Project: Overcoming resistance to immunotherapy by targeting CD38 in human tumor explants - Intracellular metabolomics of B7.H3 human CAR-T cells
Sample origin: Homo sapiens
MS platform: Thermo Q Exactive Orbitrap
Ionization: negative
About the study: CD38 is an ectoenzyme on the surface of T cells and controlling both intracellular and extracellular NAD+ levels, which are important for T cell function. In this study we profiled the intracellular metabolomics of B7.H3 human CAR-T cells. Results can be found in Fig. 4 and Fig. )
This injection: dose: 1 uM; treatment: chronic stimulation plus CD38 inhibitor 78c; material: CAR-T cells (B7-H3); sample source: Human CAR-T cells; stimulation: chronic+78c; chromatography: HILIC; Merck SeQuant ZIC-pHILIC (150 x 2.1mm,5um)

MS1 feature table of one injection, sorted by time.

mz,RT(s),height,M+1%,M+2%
363.050,207,3.2e5,-,-
168.030,207,2.3e5,-,-
298.956,207,1.9e5,-,-
238.072,207,1.8e5,-,-
71.014,207,1.8e5,-,-
168.999,208,4.4e5,-,-
96.960,208,1.9e5,-,-
254.078,209,1.6e5,-,-
139.076,210,2.4e5,-,-
270.073,210,2.1e5,-,-
132.057,211,6.6e5,-,-
284.041,214,2.2e5,-,-
203.019,215,2.6e5,-,-
336.898,215,2.5e5,-,-
125.072,217,1.9e5,-,-
325.020,217,1.7e5,-,-
355.067,217,1.7e5,-,-
145.052,218,1.2e6,-,-
121.052,218,9.6e5,-,-
148.051,218,7.0e5,-,-
163.062,218,6.7e5,-,-
171.067,218,6.6e5,-,-
157.052,218,5.6e5,-,-
133.052,218,5.6e5,-,-
118.041,218,5.4e5,-,-
87.045,218,4.9e5,-,-
159.067,218,4.6e5,-,-
175.062,218,4.5e5,-,-
130.041,218,4.1e5,-,-
147.067,218,3.6e5,-,-
189.078,218,3.4e5,-,-
186.078,218,3.0e5,-,-
173.083,218,2.5e5,-,-
202.073,218,2.5e5,-,-
126.019,218,2.5e5,-,-
177.078,218,2.4e5,-,-
299.040,218,2.2e5,-,-
313.056,218,1.9e5,-,-
160.063,218,1.8e5,-,-
213.012,219,8.9e5,23,-
111.056,219,3.8e5,-,-
183.041,219,1.9e5,-,-
243.051,221,1.0e6,13,-
420.992,221,2.2e5,-,-
350.052,221,1.9e5,-,-
145.014,224,1.4e6,6,-
132.057,224,6.7e5,-,-
194.049,224,6.2e5,-,-
315.046,224,3.3e5,-,-
221.030,224,3.2e5,-,-
95.980,225,1.1e6,-,-
168.066,225,4.7e5,-,-
133.992,226,1.2e6,-,-
73.029,226,5.3e5,-,-
87.009,228,3.6e5,-,-
247.045,228,3.3e5,-,-
204.051,228,3.1e5,-,-
83.014,230,1.9e5,-,-
132.057,231,7.8e5,-,-
171.067,231,4.6e5,-,-
121.052,231,4.5e5,-,-
163.062,231,3.5e5,-,-
130.041,231,2.5e5,-,-
175.062,231,2.4e5,-,-
162.067,231,2.1e5,-,-
173.083,231,1.7e5,-,-
185.009,232,6.2e5,-,-
213.051,233,2.4e5,-,-
228.051,235,6.0e5,13,-
224.020,235,3.7e5,-,-
154.064,235,1.6e5,-,-
111.020,237,3.9e5,-,-
95.025,237,3.1e5,-,-
148.052,238,1.4e6,-,-
121.052,238,1.4e6,-,-
163.062,238,1.3e6,-,-
134.036,238,1.2e6,-,-
122.036,238,1.2e6,-,-
133.052,238,1.1e6,-,-
232.924,238,1.1e6,-,-
118.041,238,9.6e5,-,-
157.052,238,9.4e5,-,-
171.067,238,9.1e5,-,-
175.062,238,9.0e5,-,-
136.051,238,8.8e5,-,-
120.057,238,8.4e5,-,-
130.041,238,7.4e5,-,-
159.067,238,7.3e5,-,-
119.025,238,6.8e5,-,-
150.067,238,6.1e5,-,-
177.078,238,6.0e5,-,-
147.067,238,6.0e5,-,-
187.062,238,5.9e5,-,-
202.073,238,5.7e5,-,-
161.047,238,5.6e5,-,-
189.078,238,5.5e5,-,-
186.078,238,5.4e5,-,-
124.051,238,5.3e5,-,-
162.067,238,5.2e5,-,-
179.057,238,5.1e5,-,-
214.073,238,4.7e5,-,-
149.047,238,4.7e5,-,-
172.063,238,4.6e5,-,-
173.047,238,4.5e5,-,-
146.036,238,4.4e5,-,-
198.078,238,4.4e5,-,-
216.089,238,4.4e5,-,-
105.046,238,4.4e5,-,-
125.035,238,4.3e5,-,-
201.078,238,4.2e5,-,-
153.030,238,4.2e5,-,-
160.051,238,4.1e5,-,-
146.072,238,3.9e5,-,-
178.062,238,3.8e5,-,-
173.083,238,3.8e5,-,-
108.020,238,3.7e5,-,-
191.057,238,3.7e5,-,-
150.031,238,3.6e5,-,-
123.020,238,3.5e5,-,-
149.035,238,3.5e5,-,-
144.057,238,3.4e5,-,-
166.062,238,3.3e5,-,-
120.020,238,3.2e5,-,-
176.046,238,3.2e5,-,-
203.057,238,3.2e5,-,-
174.067,238,3.1e5,-,-
228.089,238,3.1e5,-,-
185.083,238,3.0e5,-,-
200.094,238,3.0e5,-,-
184.062,238,2.9e5,-,-
135.020,238,2.9e5,-,-
152.046,238,2.9e5,-,-
135.067,238,2.9e5,-,-
138.067,238,2.8e5,-,-
225.089,238,2.8e5,-,-
158.047,238,2.7e5,-,-
210.078,238,2.6e5,-,-
226.073,238,2.5e5,-,-
108.057,238,2.5e5,-,-
188.057,238,2.4e5,-,-
159.031,238,2.4e5,-,-
199.062,238,2.3e5,-,-
241.084,238,2.1e5,-,-
147.056,238,1.7e5,-,-
188.093,238,1.7e5,-,-
194.045,239,6.3e5,12,-
258.061,239,4.1e5,-,-
270.073,239,2.2e5,-,-
277.056,239,2.0e5,-,-
169.062,240,1.3e6,9,-
192.033,240,8.8e5,14,-
154.064,240,2.1e5,-,-
247.033,241,7.4e5,14,-
93.046,241,3.5e5,-,-
123.051,241,2.2e5,-,-
114.056,241,1.8e5,-,-
241.046,243,3.3e5,-,-
455.023,243,2.7e5,-,-
354.987,243,2.5e5,-,-
217.023,243,1.9e5,-,-
136.991,244,3.0e5,-,-
153.073,244,1.9e5,-,-
289.101,244,1.7e5,-,-
124.053,245,2.4e5,-,-
115.040,246,8.3e5,-,-
167.046,246,7.2e5,-,-
229.083,246,6.4e5,13,-
513.136,246,4.0e5,-,-
108.033,246,2.8e5,-,-
133.041,247,9.4e5,8,-
230.067,247,8.2e5,-,-
437.013,247,4.7e5,21,-
533.113,247,4.3e5,31,-
198.040,247,3.9e5,-,-
122.048,247,3.1e5,-,-
486.136,247,2.3e5,29,-
429.078,247,2.0e5,-,-
168.050,247,1.9e5,-,-
436.017,247,1.6e5,-,-
153.060,248,2.0e5,-,-
170.046,250,5.4e5,-,-
532.141,250,3.5e5,25,-
275.040,250,2.2e5,-,-
123.060,250,1.7e5,-,-
429.027,251,5.4e5,-,-
123.052,251,2.4e5,-,-
103.040,251,2.4e5,-,-
163.062,253,1.3e6,-,-
148.051,253,1.2e6,-,-
171.067,253,1.2e6,-,-
157.052,253,9.0e5,-,-
159.067,253,7.5e5,-,-
136.051,253,7.2e5,-,-
175.062,253,6.9e5,-,-
82.041,253,6.5e5,-,-
150.067,253,6.5e5,-,-
118.041,253,6.4e5,-,-
133.052,253,6.2e5,-,-
202.073,253,6.0e5,-,-
186.078,253,5.9e5,-,-
